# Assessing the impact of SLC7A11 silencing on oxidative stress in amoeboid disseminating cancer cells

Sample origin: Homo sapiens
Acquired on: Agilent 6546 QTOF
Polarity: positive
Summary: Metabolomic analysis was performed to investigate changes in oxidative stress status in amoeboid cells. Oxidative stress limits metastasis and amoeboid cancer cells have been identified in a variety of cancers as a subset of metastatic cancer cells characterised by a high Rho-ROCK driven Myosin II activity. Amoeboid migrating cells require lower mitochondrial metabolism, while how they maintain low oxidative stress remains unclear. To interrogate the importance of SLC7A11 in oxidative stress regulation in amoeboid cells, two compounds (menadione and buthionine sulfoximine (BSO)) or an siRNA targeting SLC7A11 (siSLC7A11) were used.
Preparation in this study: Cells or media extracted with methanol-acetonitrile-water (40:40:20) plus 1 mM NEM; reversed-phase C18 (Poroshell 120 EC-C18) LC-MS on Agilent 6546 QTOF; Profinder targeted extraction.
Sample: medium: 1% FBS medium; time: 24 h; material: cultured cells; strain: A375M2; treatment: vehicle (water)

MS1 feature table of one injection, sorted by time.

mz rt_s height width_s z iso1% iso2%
961.512 659 1.0e4 5 - - -
608.009 659 8.3e3 14 - - -
439.250 659 6.2e3 4 - - -
201.068 659 5.9e3 14 - - -
459.237 660 3.8e4 7 3 79 -
685.348 660 1.5e4 7 2 58 -
666.369 660 1.1e4 6 2 75 -
451.911 660 8.0e3 6 3 54 -
235.094 660 7.7e3 5 - - -
711.352 660 6.4e3 7 - - -
153.101 661 9.4e3 4 - - -
707.359 662 1.1e4 8 2 82 -
921.521 662 7.4e3 4 - - -
701.489 663 2.1e4 4 1 40 -
472.254 663 2.1e4 4 2 42 -
514.264 663 1.9e4 5 2 51 -
694.417 663 1.4e4 6 2 66 -
323.120 663 1.3e4 5 - - -
469.776 663 1.1e4 4 - - -
511.787 663 8.6e3 4 - - -
466.585 663 8.3e3 8 3 75 -
688.381 663 7.6e3 7 2 107 -
1005.539 663 7.3e3 5 - - -
296.158 664 2.4e4 5 - - -
318.141 664 2.3e4 5 - - -
523.269 664 2.0e4 6 - - -
763.441 664 8.9e3 7 2 53 -
518.313 664 8.6e3 5 - - -
1375.756 664 8.1e3 7 1 77 -
144.064 664 6.7e3 5 - - -
209.091 664 5.6e3 7 - - -
471.058 665 3.2e4 5 1 17 -
295.095 665 2.0e4 6 - - -
112.111 665 1.8e4 5 - - -
229.153 665 1.7e4 5 - - -
113.070 665 1.7e4 5 - - -
183.148 665 1.5e4 5 - - -
493.039 665 1.5e4 6 - - -
169.132 665 1.4e4 5 - - -
457.069 665 1.3e4 5 - - -
